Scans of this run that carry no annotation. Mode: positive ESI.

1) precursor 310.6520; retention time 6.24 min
m/z = 266.0374, 248.0272, 238.0430, 220.0315, 202.0218, 240.0575, 222.0465, 230.0168, 186.0271, 204.0370
I(rel) = 100, 52, 49, 30, 28, 23, 19, 18, 14, 13

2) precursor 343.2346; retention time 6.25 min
m/z = 335.1889, 325.2127, 247.0866, 95.0907, 317.1834, 107.0927, 81.0758, 133.1050, 123.1220, 209.1636
I(rel) = 100, 44, 44, 29, 29, 26, 26, 24, 22, 20

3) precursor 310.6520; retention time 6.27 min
m/z = 266.0367, 248.0264, 238.0433, 220.0317, 240.0590, 202.0213, 230.0161, 222.0467, 186.0263, 284.0478
I(rel) = 100, 51, 37, 31, 24, 19, 19, 18, 14, 14

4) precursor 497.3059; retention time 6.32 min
m/z = 497.3088, 461.2892, 495.3053, 461.7964, 431.2480, 131.0742, 449.2625, 333.2454, 230.1222, 181.0853
I(rel) = 100, 28, 20, 17, 7, 7, 7, 7, 6, 5

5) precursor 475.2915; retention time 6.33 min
m/z = 475.2922, 449.2563, 439.2785, 306.2794, 431.2474, 413.2450, 149.1005, 467.2682, 439.7859, 201.0997
I(rel) = 100, 55, 37, 28, 27, 25, 23, 20, 11, 11

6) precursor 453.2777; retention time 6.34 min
m/z = 453.2769, 450.4082, 100.0812, 451.4085, 320.2959, 161.1383, 415.2829, 357.2812, 417.2621, 147.1183
I(rel) = 100, 50, 32, 26, 19, 16, 15, 14, 13, 13

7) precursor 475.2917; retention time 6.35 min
m/z = 475.2912, 449.2595, 431.2480, 306.2819, 149.1000, 413.2366, 439.2810, 467.2656, 473.3233, 189.1293
I(rel) = 100, 47, 31, 25, 23, 18, 18, 15, 15, 13

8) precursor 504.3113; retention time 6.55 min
m/z = 504.3104, 468.3024, 468.8047, 501.3574, 502.3654, 469.3024, 131.0766, 201.1009, 181.0893, 95.0930
I(rel) = 100, 40, 20, 9, 8, 8, 6, 5, 5, 3

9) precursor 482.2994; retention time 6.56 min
m/z = 482.2985, 446.2867, 308.2970, 446.7895, 149.0988, 131.0749, 150.1035, 201.0997, 447.2969, 189.1301
I(rel) = 100, 28, 28, 13, 11, 7, 7, 6, 6, 6

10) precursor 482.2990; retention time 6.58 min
m/z = 482.2979, 446.2898, 308.2988, 131.0753, 149.1017, 446.7933, 189.1309, 309.3018, 479.2817, 147.1208
I(rel) = 100, 29, 24, 13, 13, 11, 6, 6, 5, 4

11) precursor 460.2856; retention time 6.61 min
m/z = 460.2851, 151.0792, 189.1321, 149.0993, 424.2785, 135.1195, 191.1093, 133.1057, 95.0919, 175.1143
I(rel) = 100, 59, 29, 23, 17, 10, 10, 9, 9, 8

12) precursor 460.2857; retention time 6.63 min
m/z = 460.2856, 151.0799, 149.1014, 189.1309, 191.1099, 175.1176, 424.2718, 177.0937, 135.1217, 149.1355
I(rel) = 100, 45, 43, 16, 14, 10, 9, 8, 7, 7

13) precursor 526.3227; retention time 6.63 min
m/z = 526.3236, 490.3141, 490.8133, 142.0316, 165.0906, 126.0276, 135.1216, 230.1258, 427.3635, 159.1188
I(rel) = 100, 25, 14, 5, 5, 4, 4, 4, 4, 4

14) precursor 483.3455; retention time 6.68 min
m/z = 483.3458, 481.3315, 308.3023, 446.2854, 446.7934, 464.2919, 161.1368, 149.0989, 309.3057, 353.2060
I(rel) = 100, 22, 4, 3, 2, 2, 2, 2, 2, 2

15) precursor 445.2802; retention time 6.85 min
m/z = 445.2805, 149.1006, 189.1312, 201.1017, 409.2692, 230.1207, 194.1092, 175.1168, 165.0908, 181.0827
I(rel) = 100, 49, 36, 20, 20, 16, 11, 8, 8, 8

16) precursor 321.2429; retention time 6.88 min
m/z = 261.1038, 319.1953, 135.1216, 105.0746, 107.0897, 81.0759, 243.0920, 262.1075, 95.0899, 133.1063
I(rel) = 100, 81, 60, 59, 55, 54, 52, 52, 47, 46

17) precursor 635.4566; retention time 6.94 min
m/z = 355.2181, 337.2076, 356.2217, 338.2108, 373.2262, 635.4559, 261.1045, 319.1984
I(rel) = 100, 47, 22, 8, 7, 7, 6, 3

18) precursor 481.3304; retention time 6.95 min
m/z = 481.3299, 317.2489, 187.0403, 184.0753, 104.1120, 318.2495, 181.0318, 240.1030, 224.0956, 165.0963
I(rel) = 100, 11, 5, 4, 3, 2, 2, 2, 2, 2

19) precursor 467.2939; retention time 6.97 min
m/z = 467.2961, 149.0996, 465.2921, 189.1286, 355.2180, 337.2047, 165.0920, 292.2999, 331.1781, 109.1042
I(rel) = 100, 17, 10, 9, 8, 7, 6, 5, 5, 5

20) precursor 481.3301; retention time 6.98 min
m/z = 481.3303, 317.2490, 184.0778, 187.0395, 104.1117, 318.2538, 224.0975, 124.0800, 479.3095, 240.1037
I(rel) = 100, 10, 5, 4, 4, 3, 3, 3, 2, 2

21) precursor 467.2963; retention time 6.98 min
m/z = 467.2964, 149.1007, 189.1294, 465.2959, 355.2177, 464.2871, 438.2939, 133.1050, 194.1116, 145.1049
I(rel) = 100, 38, 21, 15, 10, 10, 9, 7, 6, 5

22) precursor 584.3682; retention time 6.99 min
m/z = 584.3667, 548.3555, 548.8562, 131.0753, 549.3638, 581.4412, 230.1205, 259.1411, 549.8517, 103.0797
I(rel) = 100, 29, 15, 8, 8, 3, 2, 2, 2, 2

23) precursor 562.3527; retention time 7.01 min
m/z = 562.3526, 526.3421, 526.8448, 131.0753, 527.3443, 103.0803, 230.1220, 527.8530, 201.1006, 559.3528
I(rel) = 100, 27, 19, 9, 5, 4, 3, 2, 2, 2

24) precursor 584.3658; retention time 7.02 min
m/z = 584.3666, 548.3531, 548.8563, 131.0750, 549.3610, 230.1196, 201.1029, 581.4380, 549.8680, 259.1400
I(rel) = 100, 25, 14, 9, 6, 4, 2, 2, 2, 2

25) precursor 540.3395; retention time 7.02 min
m/z = 540.3401, 504.3284, 504.8338, 131.0743, 505.3340, 242.2874, 538.4484, 103.0799, 259.1425, 504.2285
I(rel) = 100, 25, 19, 11, 5, 3, 3, 3, 3, 2

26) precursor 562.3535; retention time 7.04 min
m/z = 562.3515, 526.3411, 526.8448, 131.0745, 527.3445, 259.1423, 201.0992, 230.1194, 443.2681, 103.0797
I(rel) = 100, 22, 12, 9, 5, 3, 2, 2, 1, 1

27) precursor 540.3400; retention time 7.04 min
m/z = 540.3392, 504.3301, 504.8308, 131.0743, 505.3373, 117.0961, 201.1016, 230.1237, 242.2858, 103.0800
I(rel) = 100, 25, 14, 7, 5, 4, 3, 2, 2, 2

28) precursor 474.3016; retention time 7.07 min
m/z = 474.3008, 438.2915, 438.7896, 439.2921, 201.0984, 152.0361, 230.1200, 259.1421, 131.0734, 194.1094
I(rel) = 100, 37, 27, 10, 6, 5, 4, 4, 4, 4

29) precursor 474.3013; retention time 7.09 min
m/z = 474.3014, 438.2907, 438.7936, 439.2931, 131.0741, 194.1133, 201.0977, 230.1200, 201.0122, 223.1289
I(rel) = 100, 46, 21, 6, 5, 5, 4, 4, 3, 3

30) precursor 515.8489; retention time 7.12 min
m/z = 482.3185, 375.2037, 482.8224, 513.3583, 489.3246, 513.3256, 491.2975, 131.0760, 313.2037, 489.8260
I(rel) = 100, 62, 55, 54, 50, 43, 40, 37, 34, 29

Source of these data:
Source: Mus musculus
Instrument: impact
Sample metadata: time: day 7 post-infection; treatment: Trypanosoma cruzi infection (CL+Luc); method: LC-MS C18 positive ESI, maXis Impact; latitude and longitude as deposited: 32.84 N, 117.26 W; material: feces; health: Chagas disease (infected); infection phase: post; extract: 50% methanol
